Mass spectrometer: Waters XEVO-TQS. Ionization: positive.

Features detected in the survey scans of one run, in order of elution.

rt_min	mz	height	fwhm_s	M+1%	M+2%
0.19	133.169	1.6e6	14	-	-
0.22	134.002	2.1e6	27	-	-
0.25	386.994	1.5e7	18	-	-
0.25	386.930	1.5e7	20	-	-
0.25	386.674	1.3e7	10	-	-
0.25	153.277	5.7e6	8	-	-
0.25	177.483	2.8e6	16	-	-
0.25	234.923	2.6e6	47	-	-
0.25	235.307	2.3e6	24	-	-
0.29	139.253	1.2e7	16	-	-
0.29	138.997	8.9e6	8	-	-
0.29	139.061	8.5e6	12	-	-
0.29	152.765	6.4e6	8	-	-
0.29	153.213	6.1e6	8	-	-
0.29	138.740	5.6e6	14	-	-
0.29	139.125	5.6e6	14	-	-
0.29	153.021	5.3e6	8	-	-
0.29	146.169	1.9e6	14	-	-
0.29	132.144	1.7e6	20	-	-
0.29	159.425	1.3e6	18	-	-
0.32	128.814	7.5e6	8	-	-
0.32	128.942	7.3e6	10	-	-
0.32	129.135	7.2e6	8	-	-
0.32	128.750	7.1e6	14	-	-
0.32	128.622	5.0e6	10	-	-
0.32	128.430	4.1e6	22	-	-
0.32	129.199	3.9e6	8	-	-
0.32	128.494	3.7e6	12	-	-
0.32	132.208	2.1e6	16	-	-
0.32	116.263	2.1e6	22	-	-
0.32	159.233	2.1e6	22	-	-
0.32	234.987	2.0e6	59	-	-
0.32	129.519	1.9e6	14	-	-
0.32	193.684	1.5e6	22	-	-
0.36	182.094	2.3e6	41	-	-
0.36	87.508	1.6e6	14	-	-
0.39	86.099	2.2e6	16	-	-
0.39	132.273	1.7e6	8	-	-
0.39	221.604	1.7e6	29	-	-
0.42	142.583	2.8e6	35	-	-
0.42	133.873	1.4e6	16	-	-
0.42	68.487	1.3e6	12	-	-
0.46	113.765	2.6e6	22	-	-
0.46	220.771	2.0e6	12	-	-
0.46	161.858	1.6e6	24	-	-
0.49	128.046	3.3e6	16	-	-
0.49	74.700	2.4e6	39	-	-
0.49	175.050	2.3e6	12	-	-
0.49	126.189	2.2e6	18	-	-
0.49	182.158	2.2e6	24	-	-
0.49	142.135	2.2e6	20	-	-
0.49	143.287	1.8e6	20	-	-
0.49	234.859	1.3e6	8	-	-
0.53	221.027	2.4e6	14	-	-
0.53	162.050	2.2e6	27	-	-
0.53	141.110	2.2e6	22	-	-
0.53	221.155	2.1e6	16	-	-
0.53	127.790	2.0e6	18	-	-
0.56	188.946	2.2e6	33	-	-
0.56	143.223	2.2e6	14	-	-
0.56	126.253	2.1e6	27	-	-
0.56	133.617	1.9e6	27	-	-
0.56	223.140	1.8e6	18	-	-
0.56	142.647	1.8e6	18	-	-
0.56	349.025	1.7e6	16	-	-
0.59	68.551	2.8e6	31	-	-
0.59	116.711	2.2e6	29	-	-
0.59	295.945	2.1e6	12	-	-
0.59	148.026	1.9e6	31	-	-
0.59	75.212	1.8e6	22	-	-
0.59	125.100	1.5e6	12	-	-
0.63	157.248	4.1e6	22	-	-
0.63	157.183	2.8e6	16	-	-
0.63	222.500	2.4e6	14	-	-
0.63	116.903	2.1e6	16	-	-
0.63	148.090	2.1e6	18	-	-
0.63	293.128	2.0e6	20	-	-
0.63	147.962	1.8e6	18	-	-
0.66	116.006	2.6e6	24	-	-
0.66	142.711	2.5e6	35	-	-
0.66	85.715	2.1e6	41	-	-
0.70	160.449	2.0e6	22	-	-
0.70	348.833	1.9e6	22	-	-
0.70	145.913	1.9e6	31	-	-
0.70	349.218	1.8e6	16	-	-
0.70	161.538	1.6e6	27	-	-
0.73	74.764	3.7e6	20	-	-
0.73	116.967	2.6e6	29	-	-
0.73	193.748	2.6e6	31	-	-
0.73	132.080	2.2e6	47	-	-
0.73	133.041	1.7e6	16	-	-
0.73	178.956	1.6e6	10	-	-
0.73	181.710	1.5e6	18	-	-
0.73	295.881	1.2e6	14	-	-
0.76	69.256	2.5e6	27	-	-
0.76	132.849	2.5e6	12	-	-
0.76	158.848	2.3e6	18	-	-
0.80	88.341	2.3e6	43	-	-
0.80	174.281	2.2e6	18	-	-
0.80	85.971	2.1e6	41	-	-
0.80	148.474	2.1e6	24	-	-
0.80	132.721	1.8e6	20	-	-
0.80	148.282	1.2e6	14	-	-
0.83	117.543	2.0e6	22	-	-
0.83	132.016	2.0e6	24	-	-
0.83	162.178	1.9e6	24	-	-
0.83	131.632	1.8e6	20	-	-
0.87	133.938	2.5e6	33	-	-
0.87	116.263	2.2e6	27	-	-
0.87	75.084	2.1e6	24	-	-
0.87	174.025	1.5e6	16	-	-
0.87	293.064	1.5e6	39	-	-
0.90	224.549	5.0e6	16	-	-
0.90	85.843	2.2e6	51	-	-
0.90	225.318	1.9e6	8	-	-
0.90	298.186	1.9e6	16	-	-
0.90	114.341	1.9e6	27	-	-
0.93	131.120	1.5e7	8	-	-
0.93	130.543	9.5e6	10	-	-
0.93	131.440	6.6e6	31	-	-
0.93	86.163	3.5e6	24	-	-
0.93	199.063	2.4e6	16	-	-
0.93	194.389	2.3e6	31	-	-
0.93	86.227	2.0e6	29	-	-
0.93	177.547	2.0e6	16	-	-
0.93	129.263	2.0e6	12	-	-
0.93	145.721	1.7e6	18	-	-
0.93	178.892	1.7e6	22	-	-
0.97	143.287	2.7e6	10	-	-
0.97	74.956	2.6e6	43	-	-
0.97	143.223	2.4e6	12	-	-
0.97	161.474	2.3e6	35	-	-
0.97	161.794	2.1e6	22	-	-
0.97	170.695	2.1e6	27	-	-
0.97	158.977	2.1e6	20	-	-
0.97	116.199	2.1e6	43	-	-
0.97	162.242	2.0e6	41	-	-
0.97	74.892	2.0e6	49	-	-
0.97	116.327	2.0e6	20	-	-
1.00	116.070	2.7e6	45	-	-
1.04	280.450	2.7e6	53	-	-
1.04	182.222	2.2e6	20	-	-
1.07	150.395	2.5e6	47	-	-
1.07	170.759	2.1e6	27	-	-
1.10	132.913	2.9e6	18	-	-
1.10	113.701	2.0e6	53	-	-
1.10	292.872	1.7e6	35	-	-
1.10	68.487	1.4e6	22	-	-
1.14	220.771	4.3e6	37	-	-
1.14	295.817	4.3e6	39	-	-
1.14	125.805	3.4e6	35	-	-
1.14	220.579	3.3e6	20	-	-
1.14	295.881	3.2e6	20	-	-
1.14	295.753	2.9e6	31	-	-
1.14	297.802	1.7e6	12	-	-
1.17	221.091	5.4e6	12	-	-
1.17	221.027	5.4e6	35	-	-
1.17	130.351	3.5e6	33	-	-
1.17	222.884	3.2e6	45	-	-
1.17	222.756	2.7e6	29	-	-
1.17	86.099	2.0e6	18	-	-
1.21	127.790	6.2e6	12	-	-
1.21	221.219	5.7e6	24	-	-
1.21	127.854	5.2e6	22	-	-
1.21	128.174	5.0e6	10	-	-
1.21	127.726	5.0e6	22	-	-
1.21	220.643	4.4e6	24	-	-
1.21	220.963	4.4e6	20	-	-
1.21	127.662	4.2e6	16	-	-
1.21	223.333	3.1e6	16	-	-
1.21	143.223	3.1e6	20	-	-
1.21	133.105	3.0e6	20	-	-
1.21	128.366	2.8e6	12	-	-
1.21	99.484	2.8e6	18	-	-
1.21	128.558	2.7e6	27	-	-
1.21	222.820	2.7e6	31	-	-
1.21	87.380	2.5e6	14	-	-
1.21	127.021	2.5e6	37	-	-
1.21	129.583	2.4e6	12	-	-
1.21	113.573	2.3e6	10	-	-
1.21	221.604	2.0e6	18	-	-
1.24	220.835	5.0e6	24	-	-
1.24	129.775	4.7e6	12	-	-
1.24	129.711	4.4e6	18	-	-
1.24	221.155	4.4e6	86	-	-
1.24	129.647	3.8e6	12	-	-
1.24	116.839	3.6e6	29	-	-
1.24	117.031	3.3e6	16	-	-
1.24	116.775	3.3e6	14	-	-
1.24	295.945	3.0e6	33	-	-
1.24	98.203	2.8e6	29	-	-
1.24	126.893	2.7e6	20	-	-
1.24	295.561	2.7e6	20	-	-
1.24	222.692	2.2e6	24	-	-
1.24	69.960	2.2e6	14	-	-
1.24	129.263	2.1e6	8	-	-
1.27	223.012	3.6e6	31	-	-
1.27	143.031	3.4e6	29	-	-
1.27	223.204	2.8e6	35	-	-
1.31	296.009	4.1e6	31	-	-
1.31	222.436	3.9e6	37	-	-
1.31	221.283	3.6e6	43	-	-
1.31	296.329	3.0e6	18	-	-
1.31	295.625	2.4e6	35	-	-
1.31	198.935	2.4e6	14	-	-
1.31	141.750	2.2e6	27	-	-
1.31	158.016	2.1e6	18	-	-
1.31	298.058	1.9e6	14	-	-
1.34	224.485	4.6e6	45	-	-
1.34	220.707	3.7e6	31	-	-
1.34	296.265	3.5e6	37	-	-
1.34	296.073	3.3e6	43	-	-
1.34	295.689	3.1e6	31	-	-
1.34	296.201	3.0e6	16	-	-
1.34	178.956	2.6e6	41	-	-
1.34	178.892	2.6e6	12	-	-
1.34	181.838	2.4e6	27	-	-
1.38	224.165	1.3e7	20	-	-
1.38	223.845	1.1e7	29	-	-
1.38	224.037	1.0e7	39	-	-
1.38	223.717	9.8e6	33	-	-
1.38	224.229	9.6e6	47	-	-
1.38	224.101	9.6e6	35	-	-
1.38	224.293	9.1e6	37	-	-
1.38	223.781	8.4e6	45	-	-
1.38	224.421	7.5e6	31	-	-
1.38	223.653	6.6e6	39	-	-
1.38	220.899	4.9e6	33	-	-
1.38	134.258	4.4e6	77	-	-
1.38	225.125	4.1e6	14	-	-
1.38	133.681	4.1e6	33	-	-
1.38	147.386	3.2e6	24	-	-
1.38	194.325	2.5e6	45	-	-
1.38	128.686	2.5e6	35	-	-
1.38	224.613	2.3e6	22	-	-
1.41	224.357	6.2e6	45	-	-
1.41	133.745	5.6e6	20	-	-
1.41	134.066	5.5e6	37	-	-
1.41	114.085	5.2e6	41	-	-
1.41	223.589	4.9e6	35	-	-
1.41	112.804	4.9e6	20	-	-
1.41	101.021	4.5e6	59	-	-
1.41	108.898	3.3e6	8	-	-
1.41	134.322	3.1e6	35	-	-
1.41	119.080	2.4e6	51	-	-
1.41	293.064	2.2e6	12	-	-
1.44	110.883	1.2e7	12	-	-
1.44	111.267	1.1e7	12	-	-
1.44	110.947	1.1e7	12	-	-
1.44	113.125	5.4e6	27	-	-
1.44	134.002	4.7e6	45	-	-
1.44	171.336	4.7e6	69	-	-
1.44	100.765	4.4e6	65	-	-
1.44	133.617	4.3e6	43	-	-
1.44	100.957	4.0e6	69	-	-
1.44	112.612	3.5e6	20	-	-
1.44	100.701	3.4e6	122	-	-
1.44	111.460	3.1e6	12	-	-
1.44	177.547	3.0e6	29	-	-
1.44	182.030	3.0e6	80	-	-
1.44	116.967	2.8e6	37	-	-
1.48	239.085	9.9e6	10	-	-
1.48	239.021	9.4e6	10	-	-
1.48	239.149	9.1e6	12	-	-
1.48	238.829	8.8e6	10	-	-
1.48	239.277	8.6e6	12	-	-
1.48	238.957	7.5e6	12	-	-
1.48	239.341	7.1e6	10	-	-
1.48	114.021	6.9e6	24	-	-
1.48	239.213	6.8e6	12	-	-
1.48	114.341	6.2e6	27	-	-
1.48	113.893	6.2e6	35	-	-
1.48	114.277	6.0e6	39	-	-
1.48	113.957	5.3e6	33	-	-
1.48	133.873	5.2e6	43	-	-
1.48	133.809	5.0e6	14	-	-
1.48	238.701	4.9e6	12	-	-
1.48	239.469	4.9e6	18	-	-
1.48	134.194	4.7e6	29	-	-
1.48	124.204	3.9e6	24	-	-
1.48	69.896	3.6e6	31	-	-
1.48	143.095	3.2e6	37	-	-
1.48	69.768	2.7e6	16	-	-
1.48	117.095	2.6e6	14	-	-
1.48	149.307	2.1e6	27	-	-
1.51	110.819	1.3e7	12	-	-
1.51	111.011	1.3e7	12	-	-
1.51	110.755	1.1e7	49	-	-
1.51	110.627	9.9e6	12	-	-
1.51	238.893	8.4e6	10	-	-
1.51	110.563	7.1e6	35	-	-
1.51	114.149	6.6e6	24	-	-
1.51	238.765	6.4e6	22	-	-
1.51	239.405	6.1e6	12	-	-
1.51	238.637	5.7e6	14	-	-
1.51	113.637	4.6e6	24	-	-
1.51	130.287	4.2e6	20	-	-
1.51	101.277	3.9e6	88	-	-
1.51	141.942	3.5e6	43	-	-
1.51	84.562	3.5e6	16	-	-
1.51	117.287	3.1e6	59	-	-
1.51	133.553	3.0e6	20	-	-
1.51	134.386	2.8e6	22	-	-
1.51	179.340	2.6e6	22	-	-
1.51	199.127	2.2e6	14	-	-
1.55	130.864	2.5e7	33	-	-
1.55	130.736	2.4e7	39	-	-
1.55	130.672	1.9e7	35	-	-
1.55	130.608	1.9e7	33	-	-
1.55	130.543	1.6e7	10	-	-
1.55	130.479	6.1e6	71	-	-
1.55	113.829	5.3e6	61	-	-
1.55	114.213	4.9e6	39	-	-
1.55	134.130	4.8e6	88	-	-
1.55	84.818	4.7e6	65	-	-
1.55	85.139	4.6e6	57	-	-
1.55	113.701	4.6e6	53	-	-
1.55	133.938	4.4e6	67	-	-
1.55	100.637	3.3e6	14	-	-
1.55	155.903	3.2e6	31	-	-
1.55	130.223	3.1e6	14	-	-
1.55	181.774	2.7e6	31	-	-
1.58	227.303	1.1e8	8	-	-
1.58	226.982	1.1e8	8	-	-
1.58	226.918	1.0e8	8	-	-
1.58	227.431	1.0e8	8	-	-
1.58	226.854	1.0e8	8	-	-
1.58	226.790	8.9e7	8	-	-
1.58	226.726	8.3e7	8	-	-
1.58	227.495	8.0e7	8	-	-
1.58	226.662	6.0e7	8	-	-
1.58	227.559	4.9e7	8	-	-
1.58	227.623	2.8e7	8	-	-
1.58	228.071	2.3e7	10	-	-
1.58	228.007	2.1e7	6	-	-
1.58	226.598	2.0e7	8	-	-
1.58	228.135	2.0e7	10	-	-
1.58	228.263	2.0e7	8	-	-
1.58	227.687	1.8e7	8	-	-
1.58	227.879	1.8e7	12	-	-
1.58	228.199	1.7e7	8	-	-
1.58	228.391	1.7e7	12	-	-
1.58	227.815	1.6e7	6	-	-
1.58	227.943	1.5e7	10	-	-
1.58	228.327	1.4e7	8	-	-
1.58	113.765	5.6e6	53	-	-
1.58	112.997	4.6e6	65	-	-
1.58	100.445	4.4e6	57	-	-
1.58	142.903	2.8e6	67	-	-
1.61	86.612	9.7e6	31	-	-
1.61	126.189	9.2e6	16	-	-
1.61	126.253	9.0e6	18	-	-
1.61	125.933	8.2e6	12	-	-
1.61	126.125	8.2e6	14	-	-
1.61	125.997	7.9e6	10	-	-
1.61	125.869	7.5e6	39	-	-
1.61	126.061	7.4e6	35	-	-
1.61	86.676	7.4e6	33	-	-
1.61	86.740	7.3e6	43	-	-
1.61	127.918	7.1e6	37	-	-
1.61	86.548	7.1e6	27	-	-
1.61	84.882	6.6e6	37	-	-
1.61	85.010	6.4e6	49	-	-
1.61	125.805	6.3e6	22	-	-
1.61	127.726	5.9e6	49	-	-
1.61	85.203	5.6e6	55	-	-
1.61	85.075	5.3e6	41	-	-
1.61	84.946	4.8e6	57	-	-
1.61	100.829	4.3e6	41	-	-
1.61	127.598	4.2e6	8	-	-
1.61	84.626	4.2e6	35	-	-
1.61	125.548	3.9e6	37	-	-
1.61	85.267	3.8e6	43	-	-
1.61	69.192	3.6e6	31	-	-
1.61	83.025	3.6e6	12	-	-
1.61	123.883	3.3e6	18	-	-
1.61	154.942	3.2e6	18	-	-
1.61	96.922	2.9e6	18	-	-
1.61	153.149	2.8e6	29	-	-
1.65	86.996	1.1e7	29	-	-
1.65	283.075	1.1e7	8	-	-
1.65	87.060	1.0e7	33	-	-
1.65	87.124	1.0e7	29	-	-
1.65	87.188	9.8e6	31	-	-
1.65	86.932	8.9e6	31	-	-
1.65	223.973	8.4e6	39	-	-
1.65	223.909	8.4e6	45	-	-
1.65	86.804	7.6e6	29	-	-
1.65	126.317	7.2e6	18	-	-
1.65	125.740	5.5e6	51	-	-
1.65	126.381	5.3e6	8	-	-
1.65	150.267	4.4e6	75	-	-
1.65	101.085	4.3e6	67	-	-
1.65	128.494	3.1e6	31	-	-
1.65	156.031	2.5e6	31	-	-
1.65	154.238	2.4e6	18	-	-
1.65	146.361	2.3e6	18	-	-
1.65	280.386	2.1e6	16	-	-
1.68	282.883	8.8e6	12	-	-
1.68	283.203	8.0e6	8	-	-
